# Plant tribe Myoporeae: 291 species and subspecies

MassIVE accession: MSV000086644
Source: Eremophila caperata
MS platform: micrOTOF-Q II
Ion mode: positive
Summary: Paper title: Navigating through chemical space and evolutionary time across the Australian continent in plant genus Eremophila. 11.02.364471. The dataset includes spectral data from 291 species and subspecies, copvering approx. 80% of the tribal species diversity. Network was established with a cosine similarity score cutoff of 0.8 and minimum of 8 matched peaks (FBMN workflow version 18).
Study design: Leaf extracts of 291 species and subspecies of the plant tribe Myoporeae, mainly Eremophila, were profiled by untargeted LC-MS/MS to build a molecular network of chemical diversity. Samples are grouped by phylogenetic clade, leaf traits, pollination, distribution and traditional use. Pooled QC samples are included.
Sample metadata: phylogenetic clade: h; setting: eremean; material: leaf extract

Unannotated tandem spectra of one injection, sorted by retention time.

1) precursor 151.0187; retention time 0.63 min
strong (>30%): 110.009 68.982
medium (5-30%): 129.020 128.019 111.010 96.989 86.993 84.009 83.017 82.013 70.979 69.983 67.017 66.020
weak (<5%): 112.004 105.001 100.025 88.987 87.994

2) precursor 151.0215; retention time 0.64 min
strong (>30%): 110.010 68.982 66.018
medium (5-30%): 128.022 111.008 96.988 86.992 83.013 82.013 70.981 69.983
weak (<5%): 130.016 129.021 117.010 112.006 100.023 88.988 87.995 84.034 84.011 68.018 67.021

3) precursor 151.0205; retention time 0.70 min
strong (>30%): 128.020 110.009 68.982 66.019
medium (5-30%): 130.018 112.005 111.012 96.989 87.993 86.993 82.013 70.980 69.983
weak (<5%): 129.023 105.003 88.990 84.009 83.015 68.015 67.020

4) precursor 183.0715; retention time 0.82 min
strong (>30%): 85.028 69.033
medium (5-30%): 125.002 111.046 99.043 87.044 86.095 83.048 81.037 73.024 57.033
weak (<5%): 61.031

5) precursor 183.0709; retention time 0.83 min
strong (>30%): 85.027 69.032
medium (5-30%): 129.056 124.998 104.107 99.046 98.982 87.047 83.048 81.033 77.038 73.026 71.050
weak (<5%): 135.071 86.096 70.037

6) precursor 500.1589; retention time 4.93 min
strong (>30%): 267.086 249.074 105.034
medium (5-30%): 285.095 268.082 267.150 250.077 203.102 181.054 164.040 163.045 145.057 135.042 127.043 123.042 107.054 106.033 97.029 85.026 71.047

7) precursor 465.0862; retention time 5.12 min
strong (>30%): 303.050
medium (5-30%): 304.052 105.034
weak (<5%): 305.133 305.044 259.040 151.037

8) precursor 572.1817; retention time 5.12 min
strong (>30%): 177.053
medium (5-30%): 339.106 178.056 127.042
weak (<5%): 321.095 177.118

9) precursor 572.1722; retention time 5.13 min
strong (>30%): 177.054
medium (5-30%): 339.107 321.098 195.064 178.060
weak (<5%): 219.097 145.031

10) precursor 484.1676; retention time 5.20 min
strong (>30%): 267.084 249.076 105.033
medium (5-30%): 269.076 183.058 165.051 149.064 147.043 145.051 127.037 123.042 121.061 119.051 116.035 109.028 106.040 85.026 81.030
weak (<5%): 419.215 107.045 97.028 86.032

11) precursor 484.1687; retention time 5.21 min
strong (>30%): 267.089 249.075 105.033
medium (5-30%): 268.087 250.075 183.066 165.052 151.051 149.057 145.047 137.059 127.036 123.046 106.036 97.030
weak (<5%): 156.988 147.043 138.099 119.047 109.029 85.030 69.031

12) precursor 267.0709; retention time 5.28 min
strong (>30%): 105.033
medium (5-30%): 176.119 159.083 143.078 123.042 109.028 106.052 85.029 81.039 79.053 77.039 69.036

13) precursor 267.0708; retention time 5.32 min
strong (>30%): 105.034
medium (5-30%): 123.041 106.034 85.031 81.034 79.052 77.038 71.046 69.033

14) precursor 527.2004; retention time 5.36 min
strong (>30%): 177.053
medium (5-30%): 340.111 339.101 178.059 155.075 153.088 151.042 135.080 131.050
weak (<5%): 136.113 109.060 85.032

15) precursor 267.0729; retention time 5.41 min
strong (>30%): 105.034
medium (5-30%): 147.075 123.047 106.037 87.041 85.028 81.032 79.053 77.038 69.033
weak (<5%): 101.031 99.042

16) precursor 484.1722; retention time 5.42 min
strong (>30%): 267.084 249.076 123.044 105.035
medium (5-30%): 250.075 183.062 165.053 149.057 145.048 127.039 109.028 106.035 97.026 85.026
weak (<5%): 243.125 173.111 166.058 153.131 137.067 126.095 99.038 79.055

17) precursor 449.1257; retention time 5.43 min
strong (>30%): 249.074 105.033
medium (5-30%): 389.115 267.088 183.063 165.054 137.057 127.038 123.045 109.029 106.040 71.048
weak (<5%): 250.129 250.078 185.120 145.066 127.071 124.057 119.047 97.024 91.057 85.030

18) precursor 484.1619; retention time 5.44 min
strong (>30%): 267.087 249.071 123.042 105.033
medium (5-30%): 268.088 250.079 183.065 165.054 145.051 127.038 109.028 106.039 97.030 95.046 81.031
weak (<5%): 231.061 137.062 121.102 119.050 99.048 86.031 85.030

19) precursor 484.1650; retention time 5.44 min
strong (>30%): 267.085 249.074 123.046 105.033
medium (5-30%): 268.094 250.119 250.074 183.064 165.056 145.049 133.047 127.040 109.029 106.038 99.043 97.029 85.028
weak (<5%): 389.111 177.070 166.051 137.057 128.055

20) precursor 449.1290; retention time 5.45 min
strong (>30%): 123.043 105.033
medium (5-30%): 389.108 267.086 249.075 183.065 165.053 145.047 127.040 109.027 106.038 97.028 95.047 85.029 81.033 69.031
weak (<5%): 390.122 250.084 207.069 185.112 137.060 99.040

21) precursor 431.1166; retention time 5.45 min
strong (>30%): 105.033
medium (5-30%): 371.135 267.083 249.076 165.056 149.050 137.061 127.041 121.065 121.006 109.061 109.033 106.036 99.046 97.028 91.052 81.069 81.031 77.037
weak (<5%): 250.070 215.158 82.073

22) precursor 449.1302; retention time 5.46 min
strong (>30%): 249.077 123.042 105.033
medium (5-30%): 267.085 165.053 145.049 137.061 127.038 109.029 85.027 81.034 77.038 69.032
weak (<5%): 389.138 268.090 185.113 183.073 177.049 147.041 106.038 99.043 97.030

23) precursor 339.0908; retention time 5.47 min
strong (>30%): 177.054 145.027
medium (5-30%): 262.985 195.069 178.065 149.056 127.044 109.026 99.041 85.030 81.032 69.029

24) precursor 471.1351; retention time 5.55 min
strong (>30%): 267.085 163.037 135.078 105.033 85.028
medium (5-30%): 325.089 273.101 268.090 249.075 206.049 177.058 164.039 154.095 153.085 149.068 136.092 130.051 129.052 123.044 111.041 81.080 71.047

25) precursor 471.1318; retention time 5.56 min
strong (>30%): 163.040
medium (5-30%): 325.092 268.094 267.083 206.045 185.079 177.058 164.041 135.080 129.054 127.041 105.033 85.028 71.049
weak (<5%): 325.219 249.077 207.133 178.054 165.061 121.094 99.043 97.024

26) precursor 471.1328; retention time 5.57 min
strong (>30%): 163.038 85.028
medium (5-30%): 325.090 267.084 249.072 181.051 177.058 167.062 164.046 147.068 135.077 129.056 105.031 97.029 71.048
weak (<5%): 326.097 206.053 182.057 153.087 107.081 81.031 75.040

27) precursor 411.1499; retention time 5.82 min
strong (>30%): 149.060 121.063 103.052
medium (5-30%): 249.111 185.054 132.065 131.046 122.066 93.070 91.054 83.047 79.052
weak (<5%): 249.074

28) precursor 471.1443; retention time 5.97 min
strong (>30%): 163.038 85.028
medium (5-30%): 325.091 181.047 164.042 147.067 129.053 71.049
weak (<5%): 326.094 177.054 130.061 127.038 111.042 97.026 86.029 75.043

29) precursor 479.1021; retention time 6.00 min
strong (>30%): 317.065 163.038
medium (5-30%): 326.095 325.088 318.064 164.041
weak (<5%): 319.062 181.049 145.030

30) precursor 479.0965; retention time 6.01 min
strong (>30%): 325.092 317.065 163.038
medium (5-30%): 318.070 164.041
weak (<5%): 326.096 319.085 307.082 181.048 97.033

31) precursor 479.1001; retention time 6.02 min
strong (>30%): 317.066 163.039
medium (5-30%): 325.094 318.068 164.043
weak (<5%): 326.096 319.079 181.049 127.041 97.027

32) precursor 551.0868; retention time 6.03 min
strong (>30%): 303.050 177.053
medium (5-30%): 305.059 304.054 178.056 137.103
weak (<5%): 497.268 327.091 167.062 150.070

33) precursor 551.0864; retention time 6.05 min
strong (>30%): 303.049 177.051
medium (5-30%): 339.162 339.110 305.046 304.056 178.053
weak (<5%): 326.221 305.113 273.094

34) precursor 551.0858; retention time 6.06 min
strong (>30%): 303.049 177.055
medium (5-30%): 340.089 339.129 321.095 304.053 195.068 178.058
weak (<5%): 301.044 273.032

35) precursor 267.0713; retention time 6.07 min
strong (>30%): 105.033
medium (5-30%): 240.104 106.036 77.036 69.035
weak (<5%): 160.076 97.042 79.057 53.045

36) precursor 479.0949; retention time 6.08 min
strong (>30%): 317.065
medium (5-30%): 318.071 163.038
weak (<5%): 325.090

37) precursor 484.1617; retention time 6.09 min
strong (>30%): 267.086 105.033
medium (5-30%): 249.073 231.059 177.055 155.138 137.132 127.040
weak (<5%): 145.052

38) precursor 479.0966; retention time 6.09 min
strong (>30%): 317.066
medium (5-30%): 318.070 163.040
weak (<5%): 325.102 319.064

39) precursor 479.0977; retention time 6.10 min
strong (>30%): 317.065
medium (5-30%): 318.068 163.039
weak (<5%): 325.082 319.072

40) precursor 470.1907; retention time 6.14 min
strong (>30%): 255.105 163.037 133.065
medium (5-30%): 325.098 295.109 256.104 178.058 147.069 142.056 134.067 129.056 111.041 105.069 85.033 71.048
weak (<5%): 145.042 105.034

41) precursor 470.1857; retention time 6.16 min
strong (>30%): 255.107 163.040 133.065
medium (5-30%): 256.106 255.158 147.065 134.070 85.027 71.047
weak (<5%): 325.081 274.095 272.132 177.059 164.046 129.050 127.042 105.106 105.067 105.034 97.028 77.037

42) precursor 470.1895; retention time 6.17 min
strong (>30%): 255.102 163.040 133.066
medium (5-30%): 256.103 164.037 134.078 129.054 105.073 85.027
weak (<5%): 325.101 267.083 151.075 71.048

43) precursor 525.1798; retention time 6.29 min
strong (>30%): 177.054
medium (5-30%): 339.109 195.066 178.056 169.086 151.073
weak (<5%): 345.221 327.121 321.107 295.182 131.048 123.075

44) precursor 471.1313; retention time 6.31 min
strong (>30%): 255.101 163.038 133.064
medium (5-30%): 256.099 164.038 147.068 135.067 135.046 134.065 131.049 129.058 105.070 105.034 85.029 71.047
weak (<5%): 325.105 309.086 273.217 145.024 127.045 111.042

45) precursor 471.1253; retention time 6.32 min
strong (>30%): 163.039 133.063
medium (5-30%): 325.089 255.103 164.044 135.044 134.066 131.057 129.054 105.073 105.032 85.028 71.051
weak (<5%): 291.087 256.111 181.049 177.064 174.909 150.075 109.032 107.048 79.055

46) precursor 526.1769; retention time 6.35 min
strong (>30%): 293.099 177.055 131.048
medium (5-30%): 294.100 275.091 181.048 150.061 149.057 135.048 132.057 127.039 107.047
weak (<5%): 169.084

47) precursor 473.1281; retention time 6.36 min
strong (>30%): 163.040 135.042 131.050 107.049
medium (5-30%): 326.141 325.106 309.188 273.079 181.048 177.054 165.056 164.041 153.062 136.043 132.055 123.044 109.109 95.055 85.029 79.052 77.041 71.048

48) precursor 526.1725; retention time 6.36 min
strong (>30%): 293.104 131.049
medium (5-30%): 294.101 275.092 177.055 163.036 149.056 135.045 132.049 127.039
weak (<5%): 340.091 311.178 181.044 122.105 103.057

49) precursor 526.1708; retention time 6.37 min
strong (>30%): 293.101 131.049
medium (5-30%): 294.107 275.092 177.055 135.041 132.051 127.041
weak (<5%): 339.137 339.088 276.096 275.144 163.038 151.070 149.069 136.043

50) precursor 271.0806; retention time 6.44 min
strong (>30%): 121.065 105.034 103.054 93.070 91.055
medium (5-30%): 149.060 131.060 122.064 106.032 104.061 94.072 81.029 79.053 77.038
weak (<5%): 245.027

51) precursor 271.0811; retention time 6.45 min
strong (>30%): 121.065 105.032 103.054 93.068 91.054
medium (5-30%): 149.059 131.049 122.066 104.056 95.050 79.054 78.040 77.039
weak (<5%): 150.068 132.058 123.059 94.076 92.055

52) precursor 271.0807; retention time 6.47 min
strong (>30%): 121.064 105.034 103.054 93.069 91.053
medium (5-30%): 149.059 131.050 122.068 104.055 94.075 79.054 77.037
weak (<5%): 150.061 123.044 119.047 106.035 103.100 95.044 92.060 78.040

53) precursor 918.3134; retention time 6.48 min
strong (>30%): 468.185 433.150 271.096
medium (5-30%): 469.189 434.152 415.138 272.099 253.085 149.059
weak (<5%): 470.187 416.139 273.099 254.089 131.047 121.062

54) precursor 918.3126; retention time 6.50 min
strong (>30%): 468.188 433.149 271.097
medium (5-30%): 469.187 434.159 415.140 272.101 254.089 253.087 149.060
weak (<5%): 470.204 131.050

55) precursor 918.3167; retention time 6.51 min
strong (>30%): 468.183 433.147 271.096
medium (5-30%): 469.190 434.150 415.136 272.101 254.083 253.087 149.058
weak (<5%): 470.191 468.330 435.158 416.139 131.049 121.070

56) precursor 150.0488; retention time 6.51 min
strong (>30%): 91.055 77.037
medium (5-30%): 121.065 105.046 103.053 95.051 93.069 92.059 81.032 79.054 78.044
weak (<5%): 119.050 94.073 77.095 65.036 53.031

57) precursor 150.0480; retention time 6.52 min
strong (>30%): 91.054 77.037
medium (5-30%): 131.049 105.045 103.054 95.050 93.069 92.060 81.033 79.054 78.044
weak (<5%): 121.062 108.087 106.080 104.058 65.040

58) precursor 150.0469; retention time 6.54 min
strong (>30%): 91.054 77.038
medium (5-30%): 121.066 105.048 103.054 95.046 93.072 92.058 81.033 78.044
weak (<5%): 131.054 79.056 65.061 65.034

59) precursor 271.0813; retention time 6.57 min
strong (>30%): 121.065 105.033 103.054 93.070 91.054 77.038
medium (5-30%): 149.059 131.048 122.071 104.058 94.073 79.053
weak (<5%): 123.043 106.038 95.050 92.055 81.038 78.041

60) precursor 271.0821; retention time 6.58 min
strong (>30%): 121.064 105.034 103.054 93.070 91.054 77.038
medium (5-30%): 149.058 131.048 122.069 104.058 95.049 94.074 79.054
weak (<5%): 123.040 106.034 92.059 81.031

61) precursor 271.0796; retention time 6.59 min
strong (>30%): 121.065 105.034 103.054 93.070 91.054 77.038
medium (5-30%): 149.059 131.052 122.067 104.057 94.073 79.054
weak (<5%): 123.043 106.036 102.045 92.057 81.036 78.042 55.014

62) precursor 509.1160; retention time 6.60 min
strong (>30%): 347.073 177.053
medium (5-30%): 349.072 348.079 339.105 178.059 145.050 137.095 131.052

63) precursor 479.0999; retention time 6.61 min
strong (>30%): 317.063
medium (5-30%): 318.075 85.027
weak (<5%): 150.067 145.051 131.047 127.038 109.031 105.028 97.028 70.042 69.032
